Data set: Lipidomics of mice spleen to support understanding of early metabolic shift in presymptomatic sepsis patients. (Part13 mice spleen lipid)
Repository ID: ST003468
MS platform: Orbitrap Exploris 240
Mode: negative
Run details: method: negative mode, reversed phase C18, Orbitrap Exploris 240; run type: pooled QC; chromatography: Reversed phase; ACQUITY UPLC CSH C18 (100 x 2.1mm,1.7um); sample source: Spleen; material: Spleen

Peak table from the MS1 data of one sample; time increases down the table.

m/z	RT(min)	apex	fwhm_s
225.897	9.12	3.2e5	105
203.087	9.12	2.9e5	19
231.932	9.12	2.4e5	39
778.465	9.12	2.2e5	12
778.485	9.12	1.9e5	7
277.184	9.12	1.5e5	7
718.538	9.12	1.4e5	10
522.195	9.12	1.3e5	23
965.494	9.12	1.3e5	5
208.977	9.12	1.2e5	37
227.894	9.12	1.1e5	51
205.988	9.12	1.1e5	23
926.493	9.13	1.1e5	13
203.082	9.13	1.1e5	15
978.511	9.13	1.0e5	12
931.515	9.13	9.0e4	15
830.522	9.14	4.0e5	12
862.520	9.14	3.2e5	13
953.122	9.14	2.6e5	10
892.540	9.14	2.4e5	11
1044.493	9.14	2.2e5	14
904.505	9.14	1.4e5	13
956.121	9.14	1.4e5	10
914.474	9.14	1.2e5	12
899.498	9.14	1.0e5	12
795.550	9.16	3.4e5	30
1482.091	9.16	3.3e5	10
836.518	9.16	3.1e5	13
767.542	9.16	1.8e5	11
1037.474	9.16	1.6e5	12
992.478	9.16	1.3e5	14
970.491	9.16	1.3e5	12
291.200	9.16	1.2e5	10
760.528	9.16	1.2e5	9
377.272	9.16	1.1e5	8
203.074	9.16	1.1e5	13
1072.168	9.16	9.4e4	10
976.505	9.17	5.7e5	14
782.571	9.17	1.6e5	10
924.490	9.17	1.5e5	10
607.328	9.17	1.4e5	32
982.521	9.17	1.3e5	12
967.482	9.17	1.1e5	11
312.172	9.17	9.4e4	10
1060.466	9.17	9.1e4	13
1099.444	9.17	9.1e4	12
493.242	9.18	5.9e5	72
914.534	9.18	5.4e5	12
1038.477	9.18	2.8e5	11
898.493	9.18	1.8e5	12
930.504	9.18	1.5e5	14
1045.496	9.18	1.3e5	12
969.486	9.19	2.5e5	11
751.537	9.19	2.3e5	14
946.474	9.19	1.4e5	16
881.608	9.20	1.8e5	19
966.479	9.20	1.3e5	14
841.568	9.20	1.3e5	10
860.542	9.21	1.6e5	9
1106.463	9.21	1.6e5	14
239.903	9.21	1.4e5	68
922.512	9.21	1.1e5	12
814.595	9.23	5.8e5	12
947.478	9.23	9.2e4	16
254.957	9.29	9.0e4	34
299.002	9.32	4.4e5	135
231.871	9.32	9.4e4	71
271.007	9.33	1.0e5	54
204.974	9.38	1.6e5	71
252.997	9.40	1.7e5	49
924.506	9.40	1.5e5	16
271.921	9.41	1.8e5	48
863.535	9.41	1.4e5	12
822.569	9.41	1.2e5	14
808.587	9.41	1.0e5	14
1003.523	9.42	2.6e5	16
992.493	9.42	1.3e5	17
1087.128	9.43	2.7e5	11
1070.508	9.43	2.2e5	15
888.536	9.43	1.9e5	16
940.549	9.44	4.3e5	15
821.565	9.44	2.4e5	14
1132.479	9.44	1.4e5	16
794.547	9.45	5.7e5	14
229.874	9.45	2.8e5	77
1064.491	9.45	2.0e5	15
995.502	9.45	1.8e5	14
1009.550	9.45	1.7e5	14
918.554	9.45	1.7e5	13
801.613	9.45	1.4e5	9
1063.489	9.45	1.3e5	16
1008.537	9.45	1.3e5	12
993.496	9.45	1.0e5	14
1086.128	9.46	2.9e5	10
856.537	9.46	2.9e5	16
1085.128	9.46	2.5e5	11
874.569	9.46	2.4e5	16
1002.520	9.47	4.8e5	16
796.549	9.47	2.1e5	31
1018.494	9.47	1.2e5	13
